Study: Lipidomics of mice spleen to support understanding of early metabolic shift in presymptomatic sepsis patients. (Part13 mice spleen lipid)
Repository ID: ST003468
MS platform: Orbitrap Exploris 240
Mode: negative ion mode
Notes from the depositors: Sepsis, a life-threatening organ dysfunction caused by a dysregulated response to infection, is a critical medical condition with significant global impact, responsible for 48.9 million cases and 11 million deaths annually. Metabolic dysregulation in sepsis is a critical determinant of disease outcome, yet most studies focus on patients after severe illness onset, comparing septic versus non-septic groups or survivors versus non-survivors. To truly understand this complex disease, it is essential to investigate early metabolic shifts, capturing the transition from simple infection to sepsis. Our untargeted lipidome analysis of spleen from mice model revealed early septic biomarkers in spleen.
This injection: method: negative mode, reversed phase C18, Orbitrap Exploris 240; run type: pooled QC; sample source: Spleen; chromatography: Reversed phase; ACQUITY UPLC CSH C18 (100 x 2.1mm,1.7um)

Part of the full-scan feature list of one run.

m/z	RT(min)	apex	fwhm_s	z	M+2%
1185.182	13.50	6.1e5	3	1	80
1056.091	13.50	4.6e5	5	1	-
1055.091	13.50	4.0e5	3	-	-
713.055	13.50	3.5e5	3	-	-
1184.198	13.50	3.5e5	5	-	-
248.960	13.50	3.2e5	6	-	-
1110.117	13.51	1.5e6	7	1	86
923.149	13.51	7.5e5	4	-	-
1125.176	13.51	3.4e5	6	1	-
1310.072	13.51	3.2e5	7	-	-
702.545	13.51	3.0e5	3	-	-
1104.158	13.51	2.8e5	5	-	-
780.590	13.54	1.9e6	4	1	-
1033.095	13.54	1.0e6	3	-	-
639.127	13.54	6.5e5	3	1	-
1270.225	13.54	6.4e5	6	-	-
1050.152	13.54	4.0e5	3	-	-
868.643	13.54	3.6e5	3	-	-
1312.069	13.54	3.4e5	15	-	-
1427.119	13.54	3.1e5	4	-	-
833.189	13.55	1.8e6	4	-	-
834.189	13.55	1.7e6	4	1	38
461.116	13.55	7.4e5	4	1	-
521.082	13.55	6.2e5	11	-	-
1430.114	13.55	5.0e5	4	-	-
1051.152	13.55	4.6e5	5	1	-
507.121	13.55	3.1e5	7	-	-
1382.218	13.55	3.1e5	3	-	-
1277.102	13.56	9.9e5	3	1	106
728.560	13.57	2.0e6	6	1	-
1128.176	13.57	7.8e5	3	1	-
1108.117	13.57	6.1e5	3	-	-
1205.282	13.57	5.5e5	10	-	-
849.110	13.57	5.5e5	5	-	-
1109.250	13.58	2.1e6	3	1	92
949.164	13.58	2.0e6	4	1	-
1083.186	13.58	1.5e6	3	-	-
1039.211	13.58	8.6e5	3	1	80
924.149	13.58	8.3e5	4	-	-
936.203	13.58	7.7e5	4	-	-
935.202	13.58	6.7e5	3	-	-
1183.199	13.58	5.2e5	7	-	-
1071.166	13.59	2.5e6	8	1	92
921.150	13.59	1.8e6	3	-	-
922.151	13.59	1.8e6	3	-	-
937.111	13.60	1.3e6	7	-	-
1012.141	13.60	9.8e5	4	-	-
804.591	13.60	9.3e5	5	-	-
567.088	13.60	9.2e5	6	-	-
847.646	13.60	7.0e5	6	-	-
1206.277	13.60	4.9e5	9	-	-
1199.287	13.61	2.4e6	3	-	-
203.074	13.61	2.0e6	4	-	-
1221.184	13.61	1.5e6	5	1	106
1328.196	13.61	1.2e6	20	1	-
993.650	13.61	9.2e5	5	1	-
951.297	13.61	9.0e5	3	-	-
987.632	13.61	8.2e5	5	-	-
201.071	13.61	7.6e5	6	-	-
848.649	13.61	7.3e5	6	-	-
227.495	13.61	6.5e5	7	-	-
1252.195	13.61	5.8e5	8	-	-
298.047	13.62	2.9e6	4	-	-
877.213	13.62	2.9e6	3	1	71
299.044	13.62	2.1e6	3	-	-
1325.196	13.62	1.4e6	12	-	-
996.078	13.62	1.1e6	4	1	-
822.601	13.62	9.1e5	4	-	-
803.193	13.62	6.4e5	5	-	-
206.997	13.62	6.1e5	5	-	-
850.111	13.62	5.2e5	11	-	-
1131.133	13.63	1.6e6	5	1	103
1160.163	13.63	1.1e6	5	-	-
1010.131	13.63	1.1e6	12	-	-
995.076	13.63	1.0e6	4	-	-
1191.099	13.63	7.2e5	5	-	-
889.197	13.64	1.1e6	3	-	-
1013.132	13.64	6.0e5	5	-	-
935.111	13.65	1.6e6	8	1	-
1272.209	13.65	1.2e6	8	1	93
891.196	13.65	1.2e6	3	-	-
1291.172	13.65	1.1e6	8	-	-
639.127	13.65	1.0e6	4	-	-
860.206	13.65	8.7e5	2	-	-
596.121	13.65	6.0e5	3	-	-
899.646	13.66	1.3e6	4	1	-
1009.131	13.66	1.1e6	7	-	-
1011.132	13.66	1.0e6	12	-	-
461.116	13.66	6.7e5	3	1	-
849.111	13.66	5.7e5	8	-	-
967.632	13.66	4.9e5	2	-	-
955.124	13.66	4.0e5	2	1	-
1151.188	13.68	2.0e6	5	1	-
1183.195	13.68	5.2e5	5	-	-
860.638	13.68	5.2e5	5	1	-
1131.259	13.68	5.0e5	4	1	53
730.576	13.68	4.5e5	5	-	-
1186.189	13.68	3.4e5	2	-	-
851.109	13.68	3.0e5	3	-	-
1262.179	13.69	1.2e6	10	1	-
1414.161	13.69	4.3e5	7	-	-
1129.262	13.69	3.6e5	4	1	-
1417.152	13.69	3.2e5	3	-	-
339.200	13.69	2.9e5	16	-	-
1265.162	13.70	6.7e5	5	-	-
1252.148	13.70	5.9e5	5	-	-
1211.154	13.70	4.3e5	7	1	-
1227.222	13.70	4.2e5	3	-	-
1253.150	13.71	7.6e5	7	-	-
1324.106	13.71	6.4e5	5	-	-
1213.155	13.71	6.1e5	7	1	-
1381.220	13.71	5.7e5	16	-	-
1326.104	13.71	5.2e5	5	-	-
1306.208	13.71	2.9e5	14	-	-
1254.146	13.72	1.4e6	12	1	72
780.591	13.72	8.9e5	5	1	15
206.973	13.72	7.6e5	16	-	-
1292.173	13.72	6.8e5	7	1	-
754.575	13.72	4.2e5	5	1	-
886.653	13.72	3.3e5	5	1	-
1440.192	13.73	3.2e5	7	1	-
1147.184	13.73	2.8e5	7	1	-
1241.164	13.73	2.8e5	4	-	-
1443.190	13.73	2.8e5	4	-	-
1207.058	13.74	1.5e6	4	1	49
1205.059	13.74	1.2e6	5	1	-
1253.066	13.74	8.0e5	5	1	42
1065.222	13.74	7.5e5	3	1	77
1295.108	13.74	6.4e5	6	1	-
1251.065	13.74	5.6e5	5	1	-
1076.115	13.74	5.4e5	3	1	73
1084.148	13.74	4.5e5	5	-	-
769.622	13.74	3.3e5	3	-	-
249.978	13.75	5.1e5	15	-	-
936.670	13.75	3.7e5	3	1	-
1085.219	13.76	7.0e5	4	1	97
1042.121	13.77	1.0e6	4	1	30
661.110	13.77	8.9e5	4	1	43
1339.067	13.77	8.4e5	5	1	53
1050.151	13.77	7.6e5	4	1	93
1040.124	13.77	7.5e5	5	1	-
977.231	13.77	7.3e5	5	1	74
1337.067	13.77	4.6e5	5	1	-
1027.245	13.77	4.0e5	6	1	-
964.210	13.77	3.8e5	4	-	-
1174.202	13.77	3.5e5	5	-	-
1324.307	13.77	3.3e5	5	1	-
1034.089	13.77	3.0e5	3	-	-
1384.077	13.77	3.0e5	4	1	79
1153.187	13.78	2.9e6	5	1	62
521.082	13.78	1.7e6	5	1	32
861.183	13.78	1.3e6	4	1	65
1192.099	13.78	8.3e5	10	1	69
1074.169	13.78	7.0e5	4	1	-
1186.187	13.78	3.6e5	4	-	-
1204.097	13.78	3.4e5	4	-	-
1031.092	13.78	3.3e5	3	1	63
1352.124	13.78	3.2e5	11	-	-
1181.204	13.80	8.6e5	3	1	-
1427.118	13.80	7.7e5	16	-	-
1330.197	13.80	4.5e5	13	-	-
1390.003	13.80	4.1e5	7	-	-
1224.129	13.80	4.0e5	3	-	-
1024.201	13.80	3.9e5	5	-	-
1392.000	13.80	3.7e5	7	-	-
1176.105	13.81	3.6e5	3	1	-
1174.107	13.81	3.0e5	3	1	-
1039.216	13.82	2.4e6	6	1	87
1203.281	13.82	4.6e5	3	1	-
235.926	13.82	4.4e5	14	-	-
880.123	13.82	4.3e5	4	-	-
787.074	13.82	3.4e5	8	-	-
664.589	13.83	9.6e5	4	1	-
1323.106	13.83	7.9e5	5	1	-
1077.188	13.83	4.6e5	9	1	-
638.573	13.84	1.9e6	4	1	10
1009.130	13.84	1.1e6	5	1	79
1069.278	13.84	6.0e5	3	1	83
628.544	13.84	4.8e5	3	-	-
772.586	13.84	4.7e5	5	1	-
655.563	13.84	4.2e5	4	-	-
1391.002	13.84	3.0e5	8	-	-
1101.254	13.85	2.9e6	3	1	91
1145.093	13.85	2.5e6	4	1	106
1091.222	13.85	2.4e6	4	1	-
567.088	13.85	2.0e6	4	1	-
803.106	13.85	1.3e6	4	1	72
1056.049	13.85	7.4e5	5	1	48
1173.222	13.85	7.4e5	3	-	-
1195.096	13.85	4.2e5	10	-	-
1114.229	13.85	4.0e5	4	-	-
995.076	13.85	3.9e5	7	-	-
1443.185	13.85	3.4e5	6	1	-
1144.132	13.85	3.0e5	3	-	-
984.630	13.85	2.9e5	3	-	-
922.659	13.86	2.4e6	4	1	20
844.643	13.86	2.2e6	4	1	46
461.116	13.86	1.9e6	4	-	-
859.690	13.86	1.5e6	5	1	19
871.662	13.86	1.1e6	4	1	-
